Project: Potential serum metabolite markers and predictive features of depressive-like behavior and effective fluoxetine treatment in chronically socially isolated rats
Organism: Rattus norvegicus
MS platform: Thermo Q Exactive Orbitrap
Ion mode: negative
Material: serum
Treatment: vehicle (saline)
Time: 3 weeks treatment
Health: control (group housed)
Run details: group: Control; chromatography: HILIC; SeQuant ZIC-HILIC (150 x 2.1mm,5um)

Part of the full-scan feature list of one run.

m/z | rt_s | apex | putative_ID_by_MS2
661.9508 | 679 | 3.0e6 |
593.9631 | 679 | 3.0e6 |
254.0260 | 679 | 3.0e6 |
729.9384 | 679 | 2.2e6 |
797.9258 | 679 | 1.4e6 |
767.9138 | 679 | 1.2e6 |
699.9263 | 679 | 1.1e6 |
691.8817 | 679 | 9.7e5 |
534.9254 | 679 | 9.1e5 |
330.9636 | 679 | 9.1e5 |
156.0290 | 679 | 9.0e5 |
466.9381 | 679 | 8.7e5 |
495.9655 | 679 | 7.8e5 |
670.9013 | 679 | 7.4e5 |
398.9509 | 679 | 7.3e5 |
198.0503 | 685 | 8.8e6 |
402.0117 | 685 | 4.2e6 |
334.0245 | 685 | 3.9e6 |
130.0634 | 685 | 3.7e6 |
88.0410 | 685 | 3.3e6 |
537.9865 | 685 | 2.8e6 |
173.0940 | 685 | 2.0e6 | C7H13N2O3-
733.4110 | 685 | 1.4e6 |
241.0810 | 685 | 1.0e6 |
724.8732 | 689 | 1.9e7 |
792.8606 | 689 | 1.3e7 |
758.8670 | 689 | 5.7e6 |
622.8918 | 689 | 5.5e6 |
860.8480 | 689 | 4.2e6 |
725.3749 | 689 | 2.0e6 |
691.3812 | 689 | 1.9e6 |
657.3871 | 689 | 1.7e6 |
793.3622 | 689 | 1.5e6 |
65.4352 | 689 | 1.3e6 |
623.3936 | 689 | 1.1e6 |
827.3558 | 689 | 7.9e5 |
765.8744 | 689 | 6.7e5 |
112.9912 | 692 | 1.3e6 |
602.9133 | 692 | 9.2e5 |
690.8794 | 695 | 6.6e6 |
112.9830 | 698 | 1.2e6 |
72.9897 | 698 | 9.8e5 |
575.9525 | 701 | 2.6e6 |
507.9646 | 701 | 2.6e6 |
643.9401 | 701 | 2.5e6 |
711.9276 | 701 | 1.8e6 |
779.9153 | 701 | 1.5e6 |
650.4129 | 701 | 1.3e6 |
718.4004 | 701 | 1.2e6 |
752.3943 | 701 | 1.2e6 |
684.4067 | 701 | 1.2e6 |
786.3885 | 701 | 9.9e5 |
847.9023 | 701 | 6.6e5 |
616.4188 | 701 | 6.3e5 |
820.3817 | 701 | 6.2e5 |
146.0470 | 705 | 1.0e7 |
236.0156 | 705 | 8.1e6 |
304.0026 | 705 | 4.5e6 |
168.0287 | 705 | 4.1e6 |
371.9900 | 705 | 3.6e6 |
214.0339 | 705 | 3.1e6 |
439.9774 | 705 | 2.8e6 |
128.0366 | 705 | 1.4e6 |
620.9740 | 715 | 1.2e6 |
281.0367 | 718 | 1.2e7 |
349.0241 | 718 | 9.0e6 |
417.0116 | 718 | 5.6e6 |
225.0621 | 718 | 5.0e6 |
484.9988 | 718 | 3.2e6 |
517.0748 | 718 | 3.1e6 |
552.9861 | 718 | 1.7e6 |
325.1251 | 718 | 6.5e5 |
145.0630 | 721 | 2.4e8 |
213.0499 | 721 | 4.8e7 |
313.1131 | 721 | 3.4e7 |
127.0526 | 721 | 1.9e7 |
128.0367 | 721 | 1.1e7 |
381.1004 | 721 | 9.9e6 |
449.0876 | 721 | 4.2e6 |
91.0044 | 721 | 2.0e6 |
146.0602 | 721 | 1.8e6 |
257.0756 | 721 | 1.1e6 |
164.0397 | 724 | 2.7e6 |
232.0263 | 724 | 9.4e5 |
104.0360 | 728 | 4.5e6 |
131.0474 | 731 | 2.0e7 |
199.0343 | 731 | 1.9e6 |
113.0370 | 731 | 1.8e6 |
87.0094 | 731 | 1.5e6 |
193.0359 | 731 | 9.6e5 |
114.0209 | 731 | 8.4e5 |
89.0250 | 734 | 3.1e7 |
172.0237 | 734 | 6.0e6 |
231.0601 | 734 | 5.6e6 |
135.0312 | 734 | 2.7e6 |
108.0436 | 734 | 2.5e6 |
258.0705 | 734 | 2.3e6 |
105.0398 | 734 | 2.1e6 |
165.0413 | 734 | 1.6e6 |
188.1048 | 734 | 1.6e6 |
148.0627 | 734 | 1.0e6 |
87.0094 | 737 | 1.4e6 |
132.0315 | 740 | 5.1e6 |
91.0043 | 740 | 2.4e6 |
137.0418 | 740 | 1.3e6 |
92.0352 | 740 | 1.0e6 |
235.9265 | 757 | 8.6e5 |
190.9293 | 757 | 7.5e5 |
89.0250 | 760 | 3.0e7 |
203.0681 | 760 | 2.6e6 | C7H11N2O5-
92.0351 | 760 | 1.0e6 |
185.0575 | 760 | 9.4e5 |
131.0838 | 764 | 4.4e7 |
174.0893 | 764 | 3.5e7 |
195.0517 | 764 | 2.9e6 | C6H12O7 [M-H]-
242.0762 | 764 | 2.1e6 |
87.0094 | 764 | 1.4e6 |
349.1841 | 767 | 3.3e6 | C12H25N6O6-
371.1659 | 767 | 1.1e6 | C12H24N6NaO6-
89.0251 | 770 | 3.0e7 |
214.0493 | 780 | 1.5e6 | C5H13NO6P-
274.1046 | 784 | 4.9e6 |
233.0783 | 784 | 7.4e5 |
92.0352 | 794 | 1.0e6 |
253.0503 | 800 | 3.7e6 |
90.0284 | 800 | 9.5e5 |
87.0094 | 804 | 1.3e6 |
630.8028 | 814 | 6.3e5 |
89.0251 | 817 | 2.5e7 |
132.8691 | 824 | 6.9e5 |
89.0250 | 834 | 2.8e7 |
87.0094 | 834 | 1.3e6 |
302.1012 | 837 | 1.4e7 | C9H21NO8P-
242.0804 | 837 | 5.4e6 |
91.0043 | 837 | 1.9e6 |
92.0351 | 837 | 1.1e6 |
89.0252 | 854 | 2.5e7 |
91.0044 | 863 | 1.7e6 |
87.0095 | 867 | 1.2e6 |
92.0352 | 870 | 1.0e6 |
89.0251 | 877 | 2.6e7 |
132.8691 | 877 | 6.2e5 |
91.0043 | 903 | 1.8e6 |
158.9796 | 913 | 1.3e6 |
87.0094 | 916 | 1.3e6 |
89.0250 | 920 | 2.6e7 |
92.0351 | 920 | 1.1e6 |
186.1256 | 920 | 1.1e6 |
91.0043 | 923 | 1.8e6 |
87.0094 | 950 | 1.2e6 |
61.9883 | 950 | 6.7e5 |
96.9610 | 953 | 1.2e6 |
61.9883 | 956 | 6.4e5 |
91.0042 | 963 | 1.8e6 |
90.0284 | 966 | 9.3e5 |
154.0633 | 969 | 6.4e7 |
163.0744 | 969 | 1.0e7 |
91.0043 | 969 | 2.2e6 |
309.1315 | 969 | 1.5e6 |
92.0352 | 969 | 1.2e6 |
110.0737 | 969 | 8.4e5 |
155.0604 | 969 | 6.4e5 |
92.0352 | 986 | 1.4e6 |
173.1052 | 989 | 7.4e7 |
131.0838 | 989 | 2.5e7 |
183.1133 | 989 | 3.6e6 |
91.0043 | 989 | 2.4e6 |
347.2159 | 989 | 2.3e6 |
156.0790 | 989 | 1.8e6 |
219.1102 | 989 | 1.5e6 |
393.2215 | 989 | 1.4e6 |
87.0094 | 989 | 1.3e6 |
132.0872 | 989 | 1.3e6 |
567.3331 | 989 | 1.1e6 |
174.1026 | 989 | 1.1e6 |
241.0921 | 989 | 8.4e5 |
138.0946 | 989 | 8.1e5 |
521.3271 | 989 | 6.4e5 |
89.0250 | 992 | 2.9e7 |
168.0789 | 996 | 5.3e6 | C7H10N3O2-
91.0043 | 1009 | 2.4e6 |
87.0094 | 1009 | 1.3e6 |
145.0994 | 1012 | 1.1e7 |
92.0351 | 1012 | 1.4e6 |
126.9372 | 1012 | 6.4e5 |
89.0250 | 1016 | 2.7e7 |
131.0838 | 1035 | 1.4e6 |
89.0251 | 1045 | 2.6e7 |
87.0095 | 1062 | 1.1e6 |
90.0284 | 1062 | 8.4e5 |
89.0251 | 1076 | 2.4e7 |
307.1512 | 1086 | 1.2e6 | C12H23N2O7-
91.0043 | 1089 | 1.8e6 |
89.0252 | 1093 | 2.2e7 |
91.0043 | 1096 | 2.2e6 |
89.0251 | 1113 | 2.5e7 |
91.0043 | 1119 | 2.1e6 |
92.0352 | 1119 | 1.3e6 |
87.0093 | 1126 | 1.0e6 |
89.0251 | 1129 | 2.4e7 |
